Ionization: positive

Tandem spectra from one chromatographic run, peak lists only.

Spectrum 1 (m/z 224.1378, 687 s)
m/z,Relative
165.0561,1000
93.0716,549
91.0549,435
121.0658,346
93.0810,186
149.0237,156
120.0527,108
166.0666,95
150.0214,64
78.0462,62
111.0434,60
153.9695,58
194.9715,58
79.0515,57
191.8845,57
204.0087,57
138.0491,55
94.0701,53

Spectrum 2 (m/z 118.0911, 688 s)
m/z,Relative
118.0878,1000
105.0404,112
92.9997,103
74.9376,65
75.9267,65
113.9643,56
87.0884,35

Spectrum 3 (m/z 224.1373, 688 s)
m/z,Relative
165.0553,1000
121.0641,570
91.0545,534
93.0686,420
166.0535,180
79.0533,175
92.0544,102
103.0524,99
149.0277,99
166.0612,99
121.0322,93
122.0686,90
95.0509,88
165.9805,86
163.0398,76
200.9678,65
148.9789,63
160.0809,56

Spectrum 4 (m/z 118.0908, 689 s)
m/z,Relative
118.0880,1000
105.0373,102
111.9809,82
96.1062,77
112.9729,67
113.9611,67
115.9651,37

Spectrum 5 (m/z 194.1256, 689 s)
m/z,Relative
135.0461,1000
107.0500,666
105.0681,419
136.0484,326
92.9009,116
122.0314,110
104.9479,99
107.0867,99
166.1295,96
168.9769,94
184.9651,91
113.9398,85
186.9503,85
190.0377,85
136.0616,82
184.9984,82
133.0871,79
103.0558,76

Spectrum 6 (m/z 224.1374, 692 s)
m/z,Relative
165.0557,1000
93.0698,637
91.0534,267
121.0637,193
91.0643,165
95.0464,133
135.0448,118
95.0484,112
116.9696,110
120.0538,108
165.0766,102
167.0582,76
128.9207,72
168.9750,68
77.0446,66
102.0466,66
119.0566,62
119.0717,62

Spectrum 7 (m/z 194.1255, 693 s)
m/z,Relative
135.0443,1000
107.0505,567
106.0723,273
135.0551,273
133.0600,170
105.0765,114
165.0402,107
136.0599,104
83.9319,97
90.9051,97
154.9837,97
89.0378,90
133.9557,90
74.9323,86
125.0943,86
159.0830,86
81.0663,83
105.0436,83

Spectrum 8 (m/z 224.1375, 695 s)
m/z,Relative
165.0570,1000
91.0545,409
93.0715,325
121.0638,249
122.0676,197
119.0482,155
149.0246,103
89.0422,98
97.0073,73
145.9618,71
118.0898,61
161.9827,61
206.0824,61
177.9216,59
79.0597,57
96.0012,57
131.8380,55
76.0268,54

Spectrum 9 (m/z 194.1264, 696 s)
m/z,Relative
135.0446,1000
107.0488,414
192.1380,250
136.0491,246
133.0656,245
138.0660,155
125.0038,95
89.0551,88
135.0689,79
105.0718,75
173.0044,62
137.0366,57
171.0028,57
172.9762,57
177.0854,57
119.0449,54
91.0555,52
149.9821,52

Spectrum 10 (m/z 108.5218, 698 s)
m/z,Relative
88.0066,1000
97.0118,954
90.8978,698
91.0569,674
90.9124,558
79.0556,419

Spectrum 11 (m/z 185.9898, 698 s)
m/z,Relative
132.9680,1000
148.9739,673
148.9614,503
146.9630,353
118.9648,340
118.9729,307
117.9821,301
150.9698,301
155.9724,242
145.0496,229
109.0665,222
125.0036,222
157.0718,222
84.9574,209
135.0529,203
181.9731,203
141.1328,196
159.9782,183

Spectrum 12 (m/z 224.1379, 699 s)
m/z,Relative
165.0582,1000
91.0548,398
93.0689,379
121.0641,274
79.0535,169
103.0533,165
166.0743,87
174.9792,68
78.9971,66
119.0600,66
121.0846,66
162.0060,66
145.0699,64
181.0553,62
92.0750,60
179.9817,60
180.1810,60
84.9602,58

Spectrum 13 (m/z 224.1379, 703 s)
m/z,Relative
165.0540,1000
91.0538,983
93.0712,723
121.0633,443
166.0552,318
132.9624,214
91.0633,199
207.0826,179
222.1128,170
119.0454,122
145.0570,122
102.0512,113
105.0420,113
155.9839,104
198.9568,104
152.9948,101
181.0801,101
116.9796,98

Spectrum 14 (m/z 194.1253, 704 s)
m/z,Relative
135.0433,1000
107.0509,505
105.0701,404
133.0662,376
105.0836,152
135.0698,142
134.8768,96
89.0364,94
102.9564,86
144.0815,79
125.0002,76
191.0013,76
125.9622,74
150.9360,74
76.9318,71
89.0436,71
184.9922,71
138.0635,69

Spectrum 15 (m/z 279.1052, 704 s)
m/z,Relative
149.0238,1000
219.0580,872
176.9822,709
196.0055,442
153.9534,324
171.0404,305
183.0351,300
135.9454,215
141.0692,161
203.0023,161
133.0060,158
173.0517,153
177.9828,144
201.0470,144
179.0123,142
90.9505,136
118.9436,125
221.0669,123

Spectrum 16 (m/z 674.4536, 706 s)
m/z,Relative
185.0981,1000
674.4493,158
185.1192,153
199.1296,121
140.0666,118
481.3567,115
672.3797,112
230.0907,109
358.6503,104
488.9142,95
224.1526,92
499.2807,92
379.0312,89
493.7310,89
557.9330,89
636.0061,89
205.1188,86
229.0887,86

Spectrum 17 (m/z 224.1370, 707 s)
m/z,Relative
165.0555,1000
93.0693,807
91.0534,584
121.0652,563
103.0557,262
119.0495,139
184.9535,137
91.0679,134
122.0703,127
135.0827,115
114.9552,113
93.0810,108
92.0603,93
200.9852,86
121.0796,81
178.9584,78
143.9786,73
107.0567,71

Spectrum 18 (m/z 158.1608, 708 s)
m/z,Relative
102.0919,1000
136.9550,406
149.9765,315
149.9877,288
88.9685,261
102.1069,252
116.1086,243
70.9606,216
148.9640,207
117.9768,198
143.0140,153
105.0718,135
146.0284,99
106.9727,72

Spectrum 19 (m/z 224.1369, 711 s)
m/z,Relative
165.0556,1000
93.0704,862
169.0359,810
91.0542,636
121.0664,510
119.0501,318
209.0162,271
195.0896,250
153.0043,194
171.0119,194
151.0222,165
90.0502,159
95.0495,151
196.9936,145
196.9732,130
214.9852,124
166.0701,109
198.9890,109

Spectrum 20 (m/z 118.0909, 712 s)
m/z,Relative
118.0872,1000
113.9624,173
88.0353,62
112.8705,62
101.9461,60
91.0526,55
88.9281,53
72.9369,46
114.0428,30
116.1482,18

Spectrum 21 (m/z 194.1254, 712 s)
m/z,Relative
135.0447,1000
107.0486,637
136.0472,286
133.0636,236
133.0602,196
105.0734,178
135.0575,151
192.1433,82
153.8063,58
77.0379,50
138.0671,50
133.0801,48
102.9513,45
188.9652,43
131.0623,38
95.0124,32
166.9593,32
105.0891,28

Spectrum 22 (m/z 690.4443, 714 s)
m/z,Relative
201.0945,1000
183.0813,363
202.0925,110
628.4116,97
202.1018,76
646.4160,74
118.0880,74
168.0577,62
646.4407,62
628.3874,43
629.4175,43
203.0887,42
628.4315,36
246.0893,30
629.4562,22
610.3974,21
102.0913,21
121.0526,21

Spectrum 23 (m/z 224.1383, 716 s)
m/z,Relative
165.0559,1000
91.0537,523
121.0644,482
93.0706,415
169.0343,260
119.0483,203
166.0617,203
103.0561,141
209.0110,129
196.9763,110
114.9579,100
169.0453,100
162.0977,88
192.9399,88
165.0953,86
104.0793,81
207.0417,81
145.0662,79

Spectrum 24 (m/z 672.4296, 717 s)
m/z,Relative
628.4142,1000
610.4144,586
629.4266,551
611.4048,446
319.1138,221
301.1038,179
202.1054,136
630.4292,133
201.0991,129
628.1895,129
488.2581,125
628.5195,123
143.0232,120
143.0332,118
118.0834,114
570.3423,114
300.0999,112
470.2703,105

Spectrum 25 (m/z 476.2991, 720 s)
m/z,Relative
335.2600,1000
304.2600,630
372.8770,336
95.0900,328
217.9846,294
244.9091,286
165.9777,277
255.9404,269
307.9515,269
317.8839,269
352.8469,269
209.0112,260
238.0275,260
252.8859,260
437.0451,260
204.9632,252
336.2565,252
362.1610,252

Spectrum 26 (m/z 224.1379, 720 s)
m/z,Relative
165.0549,1000
91.0546,638
93.0726,393
121.0664,364
95.0482,177
116.9713,126
132.9901,106
169.0338,104
132.9689,96
168.0768,72
169.0447,72
148.9883,68
80.0592,61
184.9590,61
144.0778,58
92.9776,56
120.0677,56
206.0693,56

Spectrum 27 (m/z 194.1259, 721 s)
m/z,Relative
135.0452,1000
107.0471,355
133.0646,222
134.0663,199
91.0563,186
105.0680,143
149.9642,113
133.0801,88
138.0636,88
164.9478,77
79.0529,75
176.0684,75
77.0406,70
118.0416,70
136.0492,70
104.0622,66
188.9273,66
191.0902,63

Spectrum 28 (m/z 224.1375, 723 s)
m/z,Relative
165.0554,1000
91.0546,689
121.0634,328
93.0702,303
179.1239,156
132.9546,125
119.0535,120
145.0625,105
115.8399,86
166.0980,83
118.0433,78
149.0313,78
121.1066,76
167.0582,76
178.9748,76
156.9951,73
166.0665,73
171.9711,73

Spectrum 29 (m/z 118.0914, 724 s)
m/z,Relative
118.0877,1000
104.0160,261
96.0327,125
114.9684,125
105.0389,99
111.9875,95
113.0185,76
72.0948,23

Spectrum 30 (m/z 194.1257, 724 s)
m/z,Relative
135.0456,1000
107.0476,319
105.0683,226
133.0655,179
93.0766,89
89.0393,77
102.9486,74
155.9744,74
80.0606,70
98.0626,68
192.0733,68
176.0745,66
134.0691,64
135.0831,64
79.0529,62
123.0415,62
133.0854,62
136.0474,60

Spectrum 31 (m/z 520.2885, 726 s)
m/z,Relative
335.2624,1000
336.2595,388
348.2483,331
415.2225,302
184.0713,299
497.7578,255
98.9803,245
416.2142,183
173.0273,180
336.2748,158
381.2070,155
337.2750,151
125.0037,130
215.0518,130
420.1541,130
499.6674,130
135.0565,122
443.9270,122

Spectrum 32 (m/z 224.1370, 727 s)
m/z,Relative
165.0535,1000
121.0642,487
93.0705,459
91.0560,365
155.9753,145
166.0566,102
93.0788,98
124.1196,88
123.9567,77
119.0489,76
98.9818,67
77.0393,64
165.0875,62
181.0842,57
194.1218,57
153.9032,55
187.9229,55
113.0950,53

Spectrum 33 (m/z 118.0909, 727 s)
m/z,Relative
105.0399,1000
96.0358,373
104.9213,147

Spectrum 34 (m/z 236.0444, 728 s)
m/z,Relative
176.9861,1000
97.0099,858
193.0994,394
153.9573,370
194.9994,346
136.9573,307
125.9674,299
134.9544,291
151.0056,268
161.0586,268
176.9633,260
177.0549,260
153.0081,252
211.9338,252
133.0660,244
164.9734,244
190.9336,244
196.9753,244

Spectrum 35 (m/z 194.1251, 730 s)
m/z,Relative
135.0443,1000
107.0506,524
136.0472,303
105.0698,249
125.0037,145
138.0655,140
133.0659,116
90.0518,90
174.1036,83
134.0674,78
149.9428,78
135.1223,76
181.1110,76
105.0844,73
149.9596,69
155.9706,69
189.0157,69
156.9989,66

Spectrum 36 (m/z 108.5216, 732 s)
m/z,Relative
104.0200,1000
97.0103,895
106.0186,869
99.0093,790
87.0042,737
80.0496,631
90.9007,605

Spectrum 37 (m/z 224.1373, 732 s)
m/z,Relative
93.0700,1000
165.0545,769
121.0650,736
91.0539,465
119.0511,359
165.0792,178
79.0535,112
163.0491,106
103.0558,102
91.0686,80
108.0935,68
149.0219,68
161.9710,68
202.9563,68
132.9548,66
120.0526,64
187.9691,64
200.9679,64

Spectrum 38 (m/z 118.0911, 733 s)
m/z,Relative
108.0410,1000
106.0154,636
88.9324,500
106.9364,364
102.0559,273
96.9787,250
111.1273,250
94.9408,205

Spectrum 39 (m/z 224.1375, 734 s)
m/z,Relative
165.0545,1000
121.0656,495
93.0711,459
91.0552,306
103.0523,175
132.9648,123
122.0653,119
166.0783,117
148.9547,109
81.0341,107
103.0612,105
161.9734,105
166.0605,97
119.0492,83
105.0458,81
200.9571,66
213.9577,66
116.9812,64

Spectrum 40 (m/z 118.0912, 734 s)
m/z,Relative
110.9983,1000
115.9800,355

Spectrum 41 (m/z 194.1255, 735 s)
m/z,Relative
135.0435,1000
107.0477,601
133.0647,361
105.0710,238
192.1420,184
136.0483,136
79.0559,124
190.9633,71
91.0540,62
170.0553,62
164.9892,59
138.0636,53
119.0984,52
132.9848,52
89.0393,50
135.0699,50
118.0366,48
164.0349,48

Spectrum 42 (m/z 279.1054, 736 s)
m/z,Relative
176.9872,1000
149.0230,947
178.9999,574
219.0590,488
92.0277,290
159.0415,275
171.0106,256
152.0137,251
197.0140,251
173.0517,246
153.9536,242
237.0391,242
171.0355,232
148.9878,217
177.9809,217
239.1293,217
199.0282,198
165.0049,193

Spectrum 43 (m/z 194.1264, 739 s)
m/z,Relative
135.0449,1000
107.0479,462
105.0727,97
133.0692,71
136.0474,71
89.0386,70
149.9596,67
192.1752,49
122.9753,46
188.9526,45
132.0843,42
85.9451,40
108.0489,40
123.0941,40
164.9891,40
109.1017,38
190.9611,38
135.0707,35

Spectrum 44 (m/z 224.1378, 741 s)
m/z,Relative
91.0546,1000
165.0528,958
93.0702,654
121.0645,492
103.0567,120
166.0587,115
105.0703,91
148.9616,91
204.1160,84
133.9681,71
135.0440,71
166.9633,71
107.0472,69
202.9989,69
92.9983,67
198.9763,64
91.0759,62
95.0392,62

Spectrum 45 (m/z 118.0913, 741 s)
m/z,Relative
118.0874,1000
105.0373,114
105.0232,98
102.9471,77
102.0559,69
113.9660,63
94.9438,56

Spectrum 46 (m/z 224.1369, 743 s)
m/z,Relative
165.0565,1000
93.0708,723
91.0568,544
121.0658,363
165.0704,261
166.0591,224
107.0464,187
156.9874,164
119.0667,108
149.0238,105
181.9835,105
94.0702,102
151.9816,96
166.0862,96
161.9671,91
98.9849,88
121.9537,88
109.0985,82

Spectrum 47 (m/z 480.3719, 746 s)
m/z,Relative
462.3455,1000
184.0777,527
415.1553,391
190.9104,373
462.3742,364
369.7927,345
223.9556,336
420.9390,336
139.0763,327
402.3270,327
462.4230,327
166.0251,309
228.1698,309
299.9107,309
172.0896,300
354.9694,300
375.8016,300
443.2596,300

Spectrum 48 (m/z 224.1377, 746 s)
m/z,Relative
165.0552,1000
93.0703,419
91.0534,311
166.0592,265
149.0231,255
121.0648,198
119.0501,128
120.0550,106
121.0754,88
197.0323,87
143.9768,85
102.9498,75
167.0513,65
93.0497,64
204.1313,57
111.0531,54
164.0447,54
179.9797,51

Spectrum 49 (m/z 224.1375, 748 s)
m/z,Relative
91.0541,1000
165.0562,712
93.0696,557
149.0265,432
121.0649,354
165.0826,173
165.0716,170
94.0732,155
120.0577,140
150.0303,135
80.0579,99
166.0645,97
79.0529,94
155.0181,94
187.9670,94
153.9772,89
166.0546,87
132.9530,81

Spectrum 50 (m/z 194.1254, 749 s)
m/z,Relative
135.0441,1000
107.0495,809
105.0710,502
133.0656,434
89.0423,144
91.0536,127
134.0739,87
117.9336,80
178.1484,76
108.9563,71
178.9810,71
111.9292,68
154.0779,68
191.0162,68
123.9669,66
192.1391,64
149.1322,61
133.1031,59

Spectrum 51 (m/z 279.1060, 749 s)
m/z,Relative
219.0590,1000
149.0216,479
201.0460,420
220.0589,344
176.9878,316
183.0407,219
177.9789,177
163.9702,139
195.9913,139
259.9677,135
171.0449,132
203.9914,128
152.9646,115
153.9583,115
119.0868,111
132.9583,111
95.0005,108
105.0342,108

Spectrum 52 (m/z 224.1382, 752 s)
m/z,Relative
165.0567,1000
93.0701,747
91.0539,708
121.0650,301
79.0543,267
166.0547,229
145.0637,149
222.1119,140
116.9713,134
132.9618,134
103.0526,115
177.9575,115
92.0584,109
92.0637,102
163.0361,93
160.0732,91
155.9752,86
167.0642,86

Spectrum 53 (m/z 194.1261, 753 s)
m/z,Relative
135.0444,1000
105.0705,349
133.0685,213
134.0699,182
107.0528,165
107.0468,121
192.1392,111
81.0326,105
89.0373,98
166.0239,96
134.9735,79
104.0591,73
112.0750,73
136.0474,71
137.0151,69
117.0707,65
135.0725,65
145.9674,63

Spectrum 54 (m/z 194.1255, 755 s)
m/z,Relative
107.0500,1000
135.0450,917
105.0697,628
136.0463,201
137.0489,198
103.9560,111
121.0291,111
110.0616,108
171.9470,104
107.0092,101
117.9352,97
108.0728,94
139.0709,94
92.9083,87
95.0870,87
131.9506,83
138.0690,83
136.0689,80

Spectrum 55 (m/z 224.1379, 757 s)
m/z,Relative
165.0553,1000
93.0689,551
121.0664,382
91.0562,282
119.0544,200
116.9689,125
222.1130,121
103.0520,111
133.9770,96
122.0683,92
199.0109,84
204.1313,73
77.0402,71
149.0201,71
91.0760,67
156.9836,67
166.0665,67
102.9487,61

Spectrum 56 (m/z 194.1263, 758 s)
m/z,Relative
135.0447,1000
107.0496,347
133.0663,144
192.1381,130
167.9652,75
105.0821,63
134.0694,57
136.0475,42
104.0606,39
116.9730,37
165.0285,37
105.0703,35
125.0379,33
137.9593,33
165.0167,33
167.0543,33
174.0976,33
78.0422,31

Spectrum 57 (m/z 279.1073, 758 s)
m/z,Relative
219.0579,1000
149.0262,853
129.0676,597
176.9857,524
174.9945,378
115.9634,341
225.8887,317
118.9423,293
173.0647,287
209.0223,219
219.1026,219
194.9974,213
95.0020,207
148.9855,207
153.9507,201
169.0328,201
197.1430,201
209.1706,201

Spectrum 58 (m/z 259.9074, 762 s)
m/z,Relative
176.9831,1000
90.9461,608
189.0422,520
255.9311,456
254.9097,432
159.9682,424
193.0028,416
153.9564,392
154.9623,384
159.9794,384
179.0011,376
220.0440,368
213.0392,360
236.9174,336
177.9839,328
194.9517,328
195.0059,304
84.9574,280

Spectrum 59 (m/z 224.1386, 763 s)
m/z,Relative
165.0563,1000
91.0535,817
93.0699,797
166.0567,249
103.0512,144
121.0665,144
177.9534,134
119.0450,122
119.0527,117
209.9640,93
165.9462,90
135.9707,85
108.0458,83
135.9261,83
104.0497,81
155.9721,81
92.0750,78
94.0732,78

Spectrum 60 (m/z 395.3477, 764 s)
m/z,Relative
377.3181,1000
115.0875,860
371.8572,357
349.1331,343
371.8467,343
378.2938,343
367.8293,329
359.3012,308
376.8589,301
225.8914,280
271.8669,266
233.9054,259
320.9003,259
162.9936,252
116.0906,245
325.6688,245
212.9245,231
261.9386,231

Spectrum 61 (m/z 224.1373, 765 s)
m/z,Relative
93.0701,1000
165.0582,693
91.0548,452
92.0584,256
116.9718,183
119.0526,172
103.0528,132
121.0646,122
166.0557,111
208.1005,101
222.1129,99
179.9829,95
208.0585,82
173.9764,80
104.0591,78
135.0032,74
178.9831,74
96.9380,71

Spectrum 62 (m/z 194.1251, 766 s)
m/z,Relative
135.0450,1000
194.1211,233
107.0482,222
133.0648,169
105.0732,153
136.0475,94
95.0528,90
192.1392,74
132.9548,55
86.9600,52
143.9695,52
79.0543,47
83.9586,46
107.0694,44
106.0738,40
170.9469,40
102.9502,38
134.0674,36

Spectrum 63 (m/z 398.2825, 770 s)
m/z,Relative
300.2949,1000
300.3256,266
301.2954,242
300.3120,173
378.9104,91
140.0073,85
353.8291,82
296.8833,78
264.2653,72
302.3015,72
123.1202,71
93.0702,55
282.2694,55
303.9166,54
282.2787,53
299.8949,51
176.9735,48
247.9105,46

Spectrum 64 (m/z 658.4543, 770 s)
m/z,Relative
186.1068,1000
622.4131,990
230.0974,950
185.0996,563
614.4385,312
188.1000,281
330.8766,251
265.1594,221
578.4102,206
558.1720,201
658.4547,196
526.7780,186
617.1238,181
211.1880,176
464.1661,176
545.9431,176
624.8677,176
637.7025,176

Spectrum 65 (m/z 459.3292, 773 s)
m/z,Relative
225.1300,1000
423.2939,487
335.8497,478
423.2800,478
364.8036,423
414.8956,423
441.3024,414
413.3040,387
379.3026,360
204.1489,351
278.2294,342
281.0628,342
424.1425,342
333.1117,324
398.3331,324
130.0793,315
363.3303,315
388.1728,315

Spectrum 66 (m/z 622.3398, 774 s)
m/z,Relative
361.0358,1000
135.1173,907
217.2688,884
134.0603,814
467.7349,814
508.5558,814
599.0500,814
503.2980,791
603.1710,791
476.1452,768
555.7226,768
581.0308,768
256.0483,744
317.2402,744
480.7795,744
172.0033,721
184.0670,721
189.1631,721

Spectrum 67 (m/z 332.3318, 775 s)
m/z,Relative
296.2984,1000
314.3100,752
286.8841,572
228.9305,333
296.3376,333
288.8808,306
296.2821,288
215.8887,266
167.8864,252
194.9418,243
286.9236,239
228.9260,230
285.8882,230
236.8741,216
182.9273,189
271.2866,185
328.9951,180
218.8897,167

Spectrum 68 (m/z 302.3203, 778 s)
m/z,Relative
284.2986,1000
113.0603,754
254.2856,672
256.8938,368
238.9093,363
249.9072,322
279.8984,310
233.8956,298
300.3263,292
224.8800,269
261.9308,234
266.2823,228
153.0688,216
244.9020,211
252.9736,211
116.9697,205
236.8852,205
202.8910,193

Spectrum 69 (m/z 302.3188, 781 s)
m/z,Relative
284.2924,1000
91.0568,455
113.0575,438
251.9185,219
254.2857,193
238.9205,168
249.9661,159
226.8965,145
212.2383,142
250.9098,128
285.3004,122
182.9327,108
214.0093,108
280.9807,105
164.9971,102
170.9128,102
209.8953,102
236.8788,102

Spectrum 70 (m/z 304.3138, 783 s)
m/z,Relative
212.2417,1000
91.0562,714
213.2399,247
264.8928,229
279.9014,212
113.0642,208
256.8917,179
133.9752,176
187.0352,168
258.8934,168
241.8857,161
237.8954,140
206.9163,122
107.0884,118
114.0642,115
183.2020,115
288.1829,115
119.0851,111

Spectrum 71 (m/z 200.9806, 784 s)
m/z,Relative
132.9599,1000
132.9671,755
84.9604,611
131.9820,439
133.9761,417
102.9479,396
131.9946,360
151.0105,345
131.9731,338
107.9790,281
141.9342,237
149.0014,230
136.0636,223
159.9687,223
194.9910,216
115.9818,209
118.9415,209
160.9829,209

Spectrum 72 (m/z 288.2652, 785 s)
m/z,Relative
106.0883,1000
227.2025,869
240.8791,347
270.2399,280
266.9022,271
88.0788,254
269.9022,242
235.8927,216
230.8950,203
133.9755,199
262.8909,161
120.9719,153
235.9034,153
213.1059,148
224.0038,148
266.9172,148
81.0678,144
197.0786,144

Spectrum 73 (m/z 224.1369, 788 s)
m/z,Relative
165.0564,1000
91.0536,874
93.0705,722
121.0662,476
155.9744,382
166.0589,282
79.0543,265
177.9584,262
149.0214,207
119.9579,159
133.9725,139
121.0544,117
163.0874,117
159.1160,113
164.9578,110
187.9650,110
200.9702,104
106.9776,100

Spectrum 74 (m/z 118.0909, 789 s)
m/z,Relative
97.0496,1000
95.9338,833
113.8534,361
